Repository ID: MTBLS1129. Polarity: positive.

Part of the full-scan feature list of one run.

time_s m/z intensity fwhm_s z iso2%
409 472.399 5.7e3 3 - -
409 463.300 5.3e3 5 - -
410 449.281 2.2e4 12 - -
410 523.232 7.2e3 9 - -
410 375.250 6.1e3 5 1 -
410 476.309 1.7e4 4 - -
410 246.643 1.5e4 3 - -
410 313.273 1.1e4 8 1 -
410 436.316 8.1e3 4 1 -
410 262.120 6.1e3 3 - -
410 508.239 4.6e3 3 - -
410 488.242 4.2e3 2 - -
411 490.262 2.8e4 2 1 22
411 428.851 2.4e4 2 - -
411 447.218 2.1e4 3 1 -
411 429.860 1.6e4 2 - -
411 280.300 1.1e4 2 1 -
411 391.283 1.0e4 3 1 -
411 470.233 6.4e3 3 - -
411 452.696 5.8e3 2 - -
411 508.233 5.0e3 3 1 -
411 553.256 4.2e3 3 - -
411 391.278 1.1e4 3 1 -
411 369.299 6.7e3 2 - -
411 431.247 5.5e3 3 - -
411 722.515 4.5e3 3 1 22
411 574.389 7.9e3 3 - -
411 516.355 4.6e3 5 - -
412 346.270 9.4e3 4 1 -
412 494.356 8.1e3 2 1 -
412 324.289 1.3e4 4 1 -
412 518.358 1.0e4 4 1 -
412 486.292 7.9e3 3 2 -
413 782.564 1.4e4 5 1 13
413 501.796 6.1e3 3 - -
413 808.579 5.6e3 6 1 -
413 302.614 4.8e3 4 2 -
413 482.547 3.5e4 3 1 -
413 477.229 3.0e4 4 1 -
413 501.298 1.1e4 3 2 -
413 566.276 8.7e3 4 1 -
413 538.245 8.5e3 3 1 40
413 310.310 6.9e3 4 1 -
413 261.653 5.4e3 3 - -
413 588.256 5.1e3 4 - -
413 273.163 5.1e3 4 - -
413 461.260 4.3e3 4 - -
413 269.643 4.8e3 2 - -
413 583.265 4.0e3 4 - -
414 522.316 1.3e4 2 2 -
414 562.325 2.0e4 3 1 12
414 546.593 1.1e4 2 - -
414 608.324 2.3e4 4 1 9
414 184.072 1.5e4 4 - -
414 631.328 1.3e4 3 1 -
414 282.673 7.3e3 3 2 -
414 524.785 6.6e3 2 - -
414 364.253 5.7e3 4 1 -
415 608.319 2.5e4 3 1 8
415 240.099 7.5e3 4 - -
415 506.357 7.4e3 3 - -
415 441.283 6.5e3 4 1 -
415 543.345 4.7e3 3 2 -
415 294.189 4.4e3 3 - -
415 592.343 3.9e3 4 1 26
415 312.364 1.5e4 4 - -
415 323.639 8.8e3 4 2 -
415 290.663 6.2e3 3 - -
416 311.295 1.3e4 3 - -
416 614.364 5.8e3 4 1 -
416 400.582 4.0e3 2 - -
416 234.040 5.2e3 15 - -
417 225.911 1.1e4 27 1 -
417 184.985 7.4e3 29 - -
417 369.352 4.7e3 9 - -
417 450.287 4.6e3 8 - -
417 239.966 4.5e3 7 - -
417 605.549 7.5e3 14 1 -
417 478.327 1.0e4 3 - -
417 301.074 4.6e3 25 - -
417 149.082 4.0e3 29 - -
417 100.510 4.0e3 29 - -
418 627.533 7.1e3 29 1 -
418 625.390 6.3e3 7 - -
418 399.769 5.2e3 29 - -
418 577.519 4.5e3 10 1 -
418 99.512 8.3e3 29 - -
418 125.084 7.2e3 10 - -
418 217.104 6.7e3 28 - -
418 255.945 5.7e3 3 - -
418 527.321 3.9e3 3 - -
418 309.204 1.1e4 3 1 -
418 533.386 9.3e3 19 - -
418 282.635 5.4e3 3 - -
418 548.295 5.4e3 3 1 -
418 413.266 4.9e3 14 - -
419 603.533 6.6e3 31 - -
419 215.092 5.1e3 32 - -
419 688.521 4.1e3 4 1 -
419 354.290 3.9e3 3 - -
419 508.339 7.2e3 3 - -
419 526.444 6.4e3 3 - -
419 367.320 4.5e3 4 - -
420 644.493 5.4e3 3 1 -
420 572.368 2.5e4 2 1 -
420 808.582 1.8e4 2 1 -
420 810.594 1.4e4 2 1 -
420 725.555 9.2e3 2 1 -
420 448.289 8.8e3 3 - -
420 583.264 8.2e3 3 1 -
420 809.595 7.7e3 3 - -
420 588.256 7.6e3 3 - -
420 279.612 6.8e3 2 - -
420 441.187 6.8e3 3 1 -
420 403.229 4.7e3 2 - -
420 368.259 4.6e3 2 - -
420 329.159 3.9e3 3 - -
420 518.255 2.2e4 5 - -
420 529.254 1.0e4 3 2 -
420 302.615 6.5e3 2 - -
420 495.239 4.9e3 5 - -
421 550.385 2.5e4 3 1 -
421 566.276 2.4e4 3 1 -
421 520.773 1.5e4 4 1 -
421 512.283 1.1e4 3 2 -
421 281.151 5.1e3 5 - -
421 600.466 4.6e3 3 - -
421 734.565 4.5e3 9 1 -
421 579.267 4.2e3 5 - -
421 482.946 3.5e4 3 - -
421 760.929 2.2e4 3 2 -
421 261.650 1.9e4 4 2 -
421 290.138 1.5e4 5 - -
421 940.532 1.5e4 3 1 27
421 958.540 1.3e4 3 1 16
421 443.251 1.0e4 5 - -
421 504.712 9.8e3 3 - -
421 271.980 9.0e3 4 - -
421 270.144 7.9e3 5 - -
421 501.527 7.8e3 3 - -
421 752.935 6.6e3 4 2 -
421 769.914 6.6e3 3 1 47
421 367.180 6.1e3 5 2 -
421 993.594 4.7e3 2 1 -
422 485.152 2.7e4 3 - -
422 273.163 2.5e4 5 - -
422 500.243 1.6e4 6 - -
422 464.703 1.6e4 3 - -
422 370.365 1.3e4 3 1 -
422 486.775 1.3e4 2 - -
422 252.649 1.1e4 4 2 -
422 341.639 1.0e4 3 - -
422 488.059 9.2e3 2 - -
422 459.218 7.8e3 5 1 -
422 503.291 7.2e3 3 2 -
422 963.956 6.1e3 2 - -
422 421.271 2.7e4 4 1 -
422 486.613 1.3e4 3 - -
422 262.637 6.5e3 3 - -
422 556.451 4.7e3 4 1 -
422 268.626 4.6e3 3 - -
422 669.415 4.6e3 17 - -
422 790.937 3.9e3 3 2 -
423 530.133 1.3e4 2 - -
423 781.947 1.2e4 3 2 -
423 532.809 5.3e3 4 1 -
423 773.960 4.9e3 4 2 -
423 515.831 4.5e3 4 - -
423 531.306 2.5e4 3 2 -
423 184.072 2.5e4 4 - -
423 273.670 1.7e4 4 1 -
423 442.388 1.5e4 3 1 -
423 500.800 9.9e3 4 - -
423 491.794 7.9e3 4 2 -
423 522.556 7.7e3 3 - -
423 527.592 1.3e4 2 - -
423 794.989 9.5e3 3 2 -
424 294.188 1.9e4 4 2 -
424 541.294 1.1e4 4 2 -
424 311.162 1.1e4 4 2 -
424 291.646 8.4e3 5 - -
424 797.032 6.4e3 3 2 -
424 289.647 5.5e3 5 - -
424 272.659 5.2e3 4 - -
424 805.020 2.5e4 3 2 -
424 552.330 2.0e4 3 2 -
424 535.854 1.9e4 3 - -
424 535.358 1.7e4 2 1 -
424 533.306 9.6e3 3 1 -
424 303.191 8.7e3 4 2 -
424 283.175 8.0e3 6 - -
424 283.661 7.9e3 3 - -
424 375.214 5.4e3 3 3 -
424 312.159 5.1e3 5 2 -
424 281.964 4.8e3 3 - -
424 806.544 4.8e3 3 - -
424 240.099 4.0e3 3 - -
424 550.284 3.9e3 2 2 -
424 159.945 3.9e3 7 - -
424 314.028 3.8e3 5 - -
